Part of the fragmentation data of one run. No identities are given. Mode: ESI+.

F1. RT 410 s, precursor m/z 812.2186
above 20% of base peak: 184.074
5-20%: 185.077,125.001
below 5%: 809.021,86.099

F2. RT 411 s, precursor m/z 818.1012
above 20% of base peak: 506.359,184.075,502.325,800.583,675.933
5-20%: 628.560,507.371,503.325,527.340,526.329,187.082,507.341,185.083
below 5%: 526.343

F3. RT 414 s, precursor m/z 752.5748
above 20% of base peak: 611.537,360.261,361.264
5-20%: 393.296,359.259,392.291,394.299
below 5%: 363.286,734.536,388.293,362.276,610.528,389.294,337.275

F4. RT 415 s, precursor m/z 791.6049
above 20% of base peak: 791.613,606.554,650.518
5-20%: 184.073,748.496,650.550,186.080,185.078
below 5%: 628.536,605.558,187.079,164.010,125.002,650.579

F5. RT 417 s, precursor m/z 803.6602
above 20% of base peak: 803.648,184.073
5-20%: 745.595
below 5%: 785.637,185.076,451.334,599.497,465.345,387.289,186.077,744.481,604.540,465.358,416.297

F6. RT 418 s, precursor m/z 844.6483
above 20% of base peak: 786.598,184.073

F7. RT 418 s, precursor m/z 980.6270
above 20% of base peak: 786.597,980.623
5-20%: 184.074

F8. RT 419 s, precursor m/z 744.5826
above 20% of base peak: 603.534
5-20%: 184.075

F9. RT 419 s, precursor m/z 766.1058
above 20% of base peak: 603.530,184.073
5-20%: 580.535,625.531
below 5%: 388.299,185.075,186.119,341.288,125.004

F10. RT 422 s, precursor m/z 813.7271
above 20% of base peak: 184.074,185.076
5-20%: 811.038,125.001
below 5%: 184.856,86.099,525.373,524.370

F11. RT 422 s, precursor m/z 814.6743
above 20% of base peak: 184.074,185.077
5-20%: 186.078,812.043
below 5%: 125.001

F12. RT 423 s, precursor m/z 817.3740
above 20% of base peak: 184.074,814.617,185.077
5-20%: 186.079,814.677,813.622
below 5%: 186.093,627.545,125.001,525.361,166.061,758.523

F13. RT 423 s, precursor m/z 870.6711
above 20% of base peak: 812.615,870.659
5-20%: 184.073

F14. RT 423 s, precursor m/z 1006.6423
above 20% of base peak: 812.615,1006.640
5-20%: 184.073

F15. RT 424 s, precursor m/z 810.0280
above 20% of base peak: 184.073
5-20%: 626.547,784.572,185.079
below 5%: 594.969,125.003

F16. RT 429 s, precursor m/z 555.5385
above 20% of base peak: 537.536,266.278,265.271,555.543,264.270,283.282
5-20%: 267.273,507.526,519.520,254.275
below 5%: 253.267,536.524,67.056

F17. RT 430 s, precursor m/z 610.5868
above 20% of base peak: 575.495,339.284,312.261,311.260
5-20%: 313.263,59.063,593.503,311.277,313.277,338.278,610.587,573.487,337.276

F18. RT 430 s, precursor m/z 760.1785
above 20% of base peak: 184.074
5-20%: 741.624
below 5%: 125.001

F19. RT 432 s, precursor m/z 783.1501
above 20% of base peak: 184.072,723.552,723.510,598.560
5-20%: 760.586,599.553,599.593
below 5%: 125.004

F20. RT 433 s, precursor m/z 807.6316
above 20% of base peak: 807.627
5-20%: 748.557,184.073,624.567,788.611
below 5%: 125.000,504.344,506.363,185.077,524.358,605.536,805.026,767.482,665.450

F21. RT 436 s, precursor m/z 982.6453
above 20% of base peak: 788.612
5-20%: 982.643,184.074

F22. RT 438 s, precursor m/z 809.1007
above 20% of base peak: 749.562,625.563,184.074,624.565
5-20%: 748.561
below 5%: 809.094,185.079,806.022,806.098,146.985,614.189,751.525,526.336

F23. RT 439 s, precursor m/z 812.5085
above 20% of base peak: 184.074
5-20%: 185.077
below 5%: 794.658,810.092,125.001

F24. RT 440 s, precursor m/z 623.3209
above 20% of base peak: 623.325,215.138,567.262
5-20%: 159.082,177.091,271.199,223.056,493.200,361.101,353.189
below 5%: 241.064,83.051

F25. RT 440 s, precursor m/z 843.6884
above 20% of base peak: 785.653,184.075,787.598,784.527,650.582,774.563
5-20%: 650.602,463.328,786.598,785.594,663.619,185.079,783.544,787.654

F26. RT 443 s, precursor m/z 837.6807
above 20% of base peak: 837.677,184.074,778.544
5-20%: 654.550
below 5%: 632.569,819.676,777.537,834.933,146.982,653.536,631.560,835.017,185.077

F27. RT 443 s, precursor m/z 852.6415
above 20% of base peak: 852.641,793.514,184.074
5-20%: 792.516
below 5%: 668.477,794.565,793.571,794.612,184.100

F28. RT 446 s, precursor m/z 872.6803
above 20% of base peak: 814.630,184.074
below 5%: 813.559

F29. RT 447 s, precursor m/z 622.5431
above 20% of base peak: 622.539,587.498,325.275,604.598,337.277,587.519,323.262,605.511
5-20%: 339.293,264.272,381.302,233.228,282.279,337.290

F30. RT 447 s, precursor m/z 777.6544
above 20% of base peak: 184.074,185.077
5-20%: 186.077,734.514,385.266,392.299,198.089,386.278
below 5%: 775.131,636.536

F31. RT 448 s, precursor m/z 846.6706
above 20% of base peak: 788.614,787.557,184.074
5-20%: 663.563,816.622
below 5%: 641.575,788.679,795.633,828.539,762.579

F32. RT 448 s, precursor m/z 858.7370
above 20% of base peak: 858.737,800.667,184.073
5-20%: 799.556,675.541,799.517,799.658,185.086,800.608,86.098,840.537
below 5%: 800.561,799.591,787.666

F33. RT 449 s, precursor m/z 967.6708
above 20% of base peak: 773.649,967.678
5-20%: 184.074

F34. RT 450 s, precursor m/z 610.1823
above 20% of base peak: 610.181,355.069
5-20%: 281.052,221.085,266.997,400.985,415.037
below 5%: 577.131,147.065,489.053,326.964,73.050,371.099,593.157

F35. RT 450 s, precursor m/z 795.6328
above 20% of base peak: 795.629,736.558
5-20%: 612.566
below 5%: 184.072,793.082,146.980,735.524

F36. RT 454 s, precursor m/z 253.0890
above 20% of base peak: 195.036,116.969,59.064
5-20%: 134.983
below 5%: 253.092,88.940,152.989

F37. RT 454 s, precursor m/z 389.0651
above 20% of base peak: 195.035,116.968
5-20%: 371.052,389.064
below 5%: 134.978,152.989

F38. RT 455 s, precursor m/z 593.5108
above 20% of base peak: 575.501,593.509,313.273,337.275
5-20%: 339.290,311.256,575.563,262.253,263.255,257.250
below 5%: 149.132,71.086,123.127,245.221

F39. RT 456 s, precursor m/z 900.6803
above 20% of base peak: 900.680
5-20%: 184.072,237.082
below 5%: 238.087,195.037,602.350,897.789,842.617,840.508,818.686,796.483,882.586,116.971

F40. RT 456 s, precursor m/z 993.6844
above 20% of base peak: 799.664,993.682
5-20%: 184.074,933.622
below 5%: 799.604,781.656,798.640

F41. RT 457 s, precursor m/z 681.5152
above 20% of base peak: 664.454,608.392
5-20%: 552.329,496.268,495.263
below 5%: 551.327,607.385,440.200,439.199

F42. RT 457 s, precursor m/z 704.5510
above 20% of base peak: 704.558,392.293,313.275
5-20%: 185.081,341.300,184.075
below 5%: 607.331,313.300

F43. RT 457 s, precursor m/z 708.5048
above 20% of base peak: 708.513,663.453,607.388,551.331
5-20%: 663.478,495.259,495.281
below 5%: 184.068

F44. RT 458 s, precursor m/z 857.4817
above 20% of base peak: 857.481,184.074,195.036
5-20%: 813.673,125.001,612.609,116.968,813.701
below 5%: 795.684,166.062

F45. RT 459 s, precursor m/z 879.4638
above 20% of base peak: 879.465,685.453,685.417,184.069

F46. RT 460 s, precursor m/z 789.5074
above 20% of base peak: 184.073,185.077
5-20%: 186.076,125.002
below 5%: 787.678,787.185,771.668,787.648

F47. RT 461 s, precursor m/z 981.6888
above 20% of base peak: 787.665
5-20%: 981.698,184.073

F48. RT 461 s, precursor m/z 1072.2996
above 20% of base peak: 1072.309,371.103,355.068,1037.266,429.091
5-20%: 341.032,341.020,297.080
below 5%: 281.050,503.097,503.116,445.102,445.123,184.076

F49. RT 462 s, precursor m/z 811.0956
above 20% of base peak: 751.578,627.581
5-20%: 184.075,750.576
below 5%: 626.574,146.982,808.120,587.583,752.598,626.608,617.179

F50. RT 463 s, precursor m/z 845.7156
above 20% of base peak: 787.663,184.073,845.705
below 5%: 787.586

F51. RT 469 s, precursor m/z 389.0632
above 20% of base peak: 195.036,116.969
5-20%: 371.054,134.979
below 5%: 389.064,152.989

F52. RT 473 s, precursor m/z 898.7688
above 20% of base peak: 839.589,898.771,715.591
5-20%: 693.613,895.789
below 5%: 86.099

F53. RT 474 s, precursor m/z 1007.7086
above 20% of base peak: 813.681,1007.707
5-20%: 184.073
below 5%: 813.611,947.645

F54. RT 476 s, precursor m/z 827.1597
above 20% of base peak: 827.153
5-20%: 184.072,797.635,641.603
below 5%: 767.593,600.606,613.603,618.606,631.626,346.012,630.611,643.604,767.617,766.610

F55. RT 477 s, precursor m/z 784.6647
above 20% of base peak: 184.074,766.653,784.663,604.599
5-20%: 236.237,586.595,643.604,264.269,782.111,622.605,219.173,617.505,185.073,579.522

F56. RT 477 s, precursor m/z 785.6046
above 20% of base peak: 184.073,767.653,644.633,605.606
5-20%: 185.077,626.625
below 5%: 236.236,278.282,224.235,217.021,319.265,644.663,604.604,602.511

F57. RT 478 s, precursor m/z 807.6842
above 20% of base peak: 807.688,748.614
5-20%: 624.626,184.074
below 5%: 360.263,666.589,748.493,448.353,594.618,388.293,387.286,359.261,185.080,361.273

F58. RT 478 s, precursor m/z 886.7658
above 20% of base peak: 886.770
5-20%: 640.594,764.592,823.664,827.602
below 5%: 86.098,198.088,815.698,184.071,828.710,600.611,883.966,851.670,826.552

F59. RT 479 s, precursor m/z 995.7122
above 20% of base peak: 801.680,995.712
5-20%: 184.073

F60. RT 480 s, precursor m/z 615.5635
above 20% of base peak: 580.526,615.560
5-20%: 315.278,341.298,314.276,316.283,342.296,579.532,578.517,340.289,598.536,339.292,313.279
below 5%: 339.304

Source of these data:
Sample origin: Homo sapiens
Study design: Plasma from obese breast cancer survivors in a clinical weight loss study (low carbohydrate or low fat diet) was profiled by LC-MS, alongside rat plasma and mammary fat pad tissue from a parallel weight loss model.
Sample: material: plasma; method: QTOF positive mode
Data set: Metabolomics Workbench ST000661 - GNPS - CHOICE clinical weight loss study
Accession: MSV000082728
